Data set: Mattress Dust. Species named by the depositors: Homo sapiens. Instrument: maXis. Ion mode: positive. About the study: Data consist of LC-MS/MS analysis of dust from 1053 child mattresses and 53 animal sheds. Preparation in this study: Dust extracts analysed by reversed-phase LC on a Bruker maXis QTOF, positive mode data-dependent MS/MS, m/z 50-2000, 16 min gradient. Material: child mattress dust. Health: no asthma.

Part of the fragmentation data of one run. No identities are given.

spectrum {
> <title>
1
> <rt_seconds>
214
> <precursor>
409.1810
Product m/z	I(rel)
349.1818	0.314
350.1853	0.070
407.1872	1.000
409.1870	0.104
}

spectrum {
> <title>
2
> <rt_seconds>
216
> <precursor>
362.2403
Product m/z	I(rel)
362.2400	1.000
}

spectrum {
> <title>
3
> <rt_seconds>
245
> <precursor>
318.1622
Product m/z	I(rel)
163.0476	0.440
196.1318	1.000
316.1719	0.514
}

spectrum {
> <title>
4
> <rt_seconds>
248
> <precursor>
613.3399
Product m/z	I(rel)
612.3168	0.017
613.3400	1.000
}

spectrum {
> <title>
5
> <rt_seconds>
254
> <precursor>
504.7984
Product m/z	I(rel)
114.0898	0.300
261.1307	0.266
290.1928	0.250
305.1608	0.381
334.2145	0.348
341.7043	0.348
363.7112	0.495
364.2182	0.273
385.7284	0.361
386.2318	0.376
407.7371	0.427
440.2864	0.270
458.2702	0.245
504.7977	1.000
}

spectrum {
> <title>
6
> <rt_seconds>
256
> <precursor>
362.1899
Product m/z	I(rel)
189.0428	0.156
196.1300	0.435
209.0502	0.213
214.1415	0.480
245.0679	0.283
263.0797	0.178
359.6851	0.303
360.1901	0.203
362.1886	1.000
}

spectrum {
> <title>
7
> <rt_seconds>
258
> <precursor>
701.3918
Product m/z	I(rel)
701.3914	1.000
}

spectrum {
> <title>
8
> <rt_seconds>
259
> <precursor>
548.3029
Product m/z	I(rel)
261.1321	0.037
349.1806	0.041
363.7140	0.039
364.2137	0.033
385.7271	0.074
393.2064	0.037
407.7373	0.092
408.7399	0.049
429.7531	0.067
430.2531	0.050
437.2327	0.055
451.7665	0.081
452.2674	0.038
548.3024	1.000
}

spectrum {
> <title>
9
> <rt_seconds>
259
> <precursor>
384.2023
Product m/z	I(rel)
144.0793	0.050
233.0747	0.049
381.6897	0.098
384.2033	1.000
}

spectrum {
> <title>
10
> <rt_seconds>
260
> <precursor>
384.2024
Product m/z	I(rel)
381.7045	0.271
384.1995	1.000
}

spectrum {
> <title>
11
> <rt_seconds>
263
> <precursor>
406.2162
Product m/z	I(rel)
120.0476	0.057
133.0874	0.048
177.1146	0.077
196.1330	0.072
214.1412	0.098
233.0634	0.066
251.0766	0.055
277.0945	0.054
321.1149	0.054
403.2102	0.059
403.7017	0.049
404.7071	0.048
406.2166	1.000
}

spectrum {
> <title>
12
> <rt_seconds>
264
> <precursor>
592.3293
Product m/z	I(rel)
227.0615	0.039
407.7368	0.031
429.7567	0.040
451.7648	0.036
592.3286	1.000
}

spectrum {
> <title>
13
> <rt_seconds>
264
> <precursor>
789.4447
Product m/z	I(rel)
789.4443	1.000
}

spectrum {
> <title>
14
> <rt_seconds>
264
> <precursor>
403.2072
Product m/z	I(rel)
133.0855	0.768
145.0169	0.292
177.1106	0.654
189.0456	0.477
196.0864	0.466
218.0959	0.300
233.0637	0.591
251.0809	0.362
262.1275	0.487
277.0981	0.471
365.1482	0.276
381.1997	0.523
383.1642	0.328
403.2092	1.000
}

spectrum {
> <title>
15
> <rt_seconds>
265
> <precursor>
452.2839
Product m/z	I(rel)
124.1126	0.101
196.1330	0.707
197.1347	0.136
214.1426	1.000
215.1453	0.134
245.0711	0.044
282.1872	0.056
434.2695	0.101
}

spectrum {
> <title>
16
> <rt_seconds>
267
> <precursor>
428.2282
Product m/z	I(rel)
133.0846	0.059
144.0735	0.054
177.1139	0.091
207.0518	0.037
425.2230	0.060
428.2277	1.000
}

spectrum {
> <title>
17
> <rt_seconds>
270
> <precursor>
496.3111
Product m/z	I(rel)
124.1123	0.042
196.1323	0.808
197.1356	0.093
214.1426	1.000
215.1447	0.179
217.1044	0.043
258.1710	0.071
326.2166	0.099
478.2990	0.113
}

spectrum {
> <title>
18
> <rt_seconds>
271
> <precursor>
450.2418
Product m/z	I(rel)
133.0851	0.051
144.0774	0.053
177.1099	0.051
214.1442	0.050
233.0687	0.045
447.2394	0.065
447.7397	0.070
450.2418	1.000
}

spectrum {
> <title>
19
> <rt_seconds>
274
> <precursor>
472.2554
Product m/z	I(rel)
133.0865	0.045
144.0756	0.063
166.0938	0.036
177.1131	0.033
240.1108	0.029
331.1718	0.039
447.7472	0.032
469.2453	0.062
469.7493	0.055
470.2408	0.048
472.2553	1.000
}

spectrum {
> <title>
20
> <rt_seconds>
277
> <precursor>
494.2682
Product m/z	I(rel)
133.0853	0.052
134.0875	0.024
144.0755	0.034
166.0891	0.039
177.1126	0.057
221.1336	0.027
233.0700	0.020
240.1143	0.022
469.2486	0.024
491.2577	0.061
491.7636	0.064
492.2659	0.030
492.3465	0.023
494.2683	1.000
}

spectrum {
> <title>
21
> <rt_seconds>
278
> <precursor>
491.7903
Product m/z	I(rel)
133.0838	0.977
134.0866	0.405
166.0878	0.438
177.1101	1.000
233.0669	0.599
}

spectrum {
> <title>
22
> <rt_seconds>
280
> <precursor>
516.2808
Product m/z	I(rel)
133.0862	0.045
144.0777	0.043
166.0912	0.028
177.1094	0.024
196.0846	0.036
513.2726	0.043
513.7748	0.029
514.2723	0.045
516.2803	1.000
}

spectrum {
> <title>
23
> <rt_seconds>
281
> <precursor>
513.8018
Product m/z	I(rel)
166.0875	0.643
177.1133	1.000
197.1498	0.660
218.1008	0.747
277.1003	0.485
}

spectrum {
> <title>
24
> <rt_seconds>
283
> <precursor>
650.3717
Product m/z	I(rel)
215.1458	0.020
619.3447	0.026
648.3278	0.022
650.3725	1.000
}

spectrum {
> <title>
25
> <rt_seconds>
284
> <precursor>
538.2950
Product m/z	I(rel)
133.0872	0.040
144.0804	0.056
177.1122	0.043
535.2960	0.040
535.7936	0.080
536.7906	0.058
538.2952	1.000
}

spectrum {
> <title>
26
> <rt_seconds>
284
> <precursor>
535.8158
Product m/z	I(rel)
133.0840	0.863
166.0869	0.597
177.1106	1.000
533.2852	0.692
}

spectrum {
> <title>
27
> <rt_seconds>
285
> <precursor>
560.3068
Product m/z	I(rel)
133.0870	0.050
144.0744	0.050
166.0944	0.051
557.2927	0.080
557.8082	0.043
558.3046	0.065
560.3073	1.000
}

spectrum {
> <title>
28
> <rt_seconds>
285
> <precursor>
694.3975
Product m/z	I(rel)
214.1453	0.030
215.1483	0.023
694.3979	1.000
}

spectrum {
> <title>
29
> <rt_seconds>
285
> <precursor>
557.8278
Product m/z	I(rel)
133.0857	0.911
144.0762	1.000
166.0885	0.670
177.1111	0.859
}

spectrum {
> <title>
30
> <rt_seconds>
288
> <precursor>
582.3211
Product m/z	I(rel)
133.0860	0.103
144.0758	0.046
166.0888	0.038
579.2971	0.032
579.8139	0.074
580.3047	0.059
582.3215	1.000
}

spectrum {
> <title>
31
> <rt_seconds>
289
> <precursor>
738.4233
Product m/z	I(rel)
738.4233	1.000
}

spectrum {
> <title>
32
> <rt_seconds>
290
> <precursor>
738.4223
Product m/z	I(rel)
311.0793	0.064
736.3676	0.042
738.4238	1.000
}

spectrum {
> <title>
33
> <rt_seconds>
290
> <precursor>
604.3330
Product m/z	I(rel)
133.0871	0.069
177.1137	0.061
602.3251	0.073
604.3321	1.000
}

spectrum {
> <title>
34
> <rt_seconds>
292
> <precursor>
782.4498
Product m/z	I(rel)
214.1407	0.052
215.1442	0.060
782.4490	1.000
}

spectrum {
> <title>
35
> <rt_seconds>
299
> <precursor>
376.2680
Product m/z	I(rel)
149.1324	0.082
257.1731	1.000
258.1765	0.222
259.1811	0.048
376.2655	0.106
}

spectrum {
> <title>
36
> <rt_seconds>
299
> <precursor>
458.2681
Product m/z	I(rel)
196.1328	0.056
214.1459	0.108
382.7224	0.051
458.2717	1.000
}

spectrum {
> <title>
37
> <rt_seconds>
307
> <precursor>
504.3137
Product m/z	I(rel)
125.0942	0.096
133.0860	0.096
215.1264	1.000
216.1313	0.149
502.2997	0.211
504.3118	0.137
}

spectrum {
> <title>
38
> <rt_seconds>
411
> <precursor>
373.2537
Product m/z	I(rel)
254.2466	1.000
255.2489	0.266
256.2500	0.050
298.2729	0.081
312.2497	0.051
373.2531	0.179
}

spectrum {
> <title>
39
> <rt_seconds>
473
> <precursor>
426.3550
Product m/z	I(rel)
95.0887	0.076
109.1033	0.047
123.1192	0.045
307.2614	1.000
308.2647	0.233
309.2630	0.063
426.3538	0.113
}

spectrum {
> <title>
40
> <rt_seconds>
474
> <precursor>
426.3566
Product m/z	I(rel)
95.0879	0.056
109.1036	0.059
307.2612	1.000
308.2655	0.290
426.3571	0.149
}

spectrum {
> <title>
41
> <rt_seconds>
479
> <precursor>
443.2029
Product m/z	I(rel)
142.9377	0.219
363.2515	0.054
419.1702	0.084
443.2050	1.000
}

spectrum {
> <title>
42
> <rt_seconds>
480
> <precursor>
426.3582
Product m/z	I(rel)
107.0845	0.064
307.2609	0.641
308.2613	0.133
309.2631	0.041
322.3082	1.000
323.3104	0.317
324.3182	0.061
426.3571	0.151
}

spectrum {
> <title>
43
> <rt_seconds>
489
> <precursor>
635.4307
Product m/z	I(rel)
339.1559	0.041
635.4315	1.000
}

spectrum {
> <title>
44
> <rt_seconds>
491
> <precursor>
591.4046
Product m/z	I(rel)
589.3195	0.047
591.4049	1.000
}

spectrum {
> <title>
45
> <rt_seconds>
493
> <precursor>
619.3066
Product m/z	I(rel)
280.2608	0.073
499.3563	0.066
617.3669	0.170
619.3052	1.000
}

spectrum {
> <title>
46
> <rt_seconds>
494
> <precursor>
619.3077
Product m/z	I(rel)
280.2557	0.044
499.3549	0.079
616.4324	0.053
617.3674	0.111
619.3083	1.000
}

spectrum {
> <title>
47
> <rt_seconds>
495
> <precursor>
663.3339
Product m/z	I(rel)
543.3868	0.030
544.3874	0.042
660.4576	0.069
661.3878	0.034
661.4618	0.050
663.3339	1.000
}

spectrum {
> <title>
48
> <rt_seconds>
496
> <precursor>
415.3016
Product m/z	I(rel)
295.2580	0.039
309.2798	0.062
310.3001	0.035
354.3368	0.110
355.3409	0.050
415.3013	1.000
}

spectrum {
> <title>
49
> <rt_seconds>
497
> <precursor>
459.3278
Product m/z	I(rel)
354.3344	0.139
459.3283	1.000
}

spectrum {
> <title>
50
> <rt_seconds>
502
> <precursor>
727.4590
Product m/z	I(rel)
723.9659	0.014
727.4594	1.000
}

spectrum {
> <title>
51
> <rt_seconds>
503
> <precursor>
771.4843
Product m/z	I(rel)
771.4830	1.000
}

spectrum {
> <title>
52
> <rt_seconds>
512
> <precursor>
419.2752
Product m/z	I(rel)
112.0506	0.011
127.0385	0.010
142.0585	0.010
155.0684	0.008
171.0613	0.011
293.1332	0.039
294.1364	0.008
297.2758	0.109
298.2791	0.049
299.2789	0.013
333.1646	0.016
417.3749	0.009
419.2754	1.000
}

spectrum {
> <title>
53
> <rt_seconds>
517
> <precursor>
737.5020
Product m/z	I(rel)
133.0848	0.030
737.5023	1.000
}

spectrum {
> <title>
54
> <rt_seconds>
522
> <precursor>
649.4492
Product m/z	I(rel)
177.1133	0.032
261.2212	0.029
649.4467	1.000
}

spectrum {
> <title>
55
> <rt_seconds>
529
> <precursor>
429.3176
Product m/z	I(rel)
311.2927	0.835
312.2962	0.186
429.3170	1.000
}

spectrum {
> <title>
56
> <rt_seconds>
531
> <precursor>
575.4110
Product m/z	I(rel)
215.1271	0.044
575.4099	1.000
}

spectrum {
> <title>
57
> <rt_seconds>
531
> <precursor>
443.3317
Product m/z	I(rel)
296.3301	0.051
309.2761	0.690
310.2818	0.148
311.2881	0.043
323.2938	0.045
324.3344	0.052
443.3319	1.000
}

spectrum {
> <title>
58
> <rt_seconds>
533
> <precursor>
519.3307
Product m/z	I(rel)
133.0861	0.081
282.2782	0.115
397.1300	0.069
517.3712	0.528
519.3335	1.000
}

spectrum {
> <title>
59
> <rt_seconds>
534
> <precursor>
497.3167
Product m/z	I(rel)
133.0866	0.077
177.1097	0.059
188.0984	0.048
333.1879	0.041
377.2134	0.053
497.3172	1.000
}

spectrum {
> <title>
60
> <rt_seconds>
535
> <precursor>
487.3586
Product m/z	I(rel)
311.2944	0.078
487.3586	1.000
}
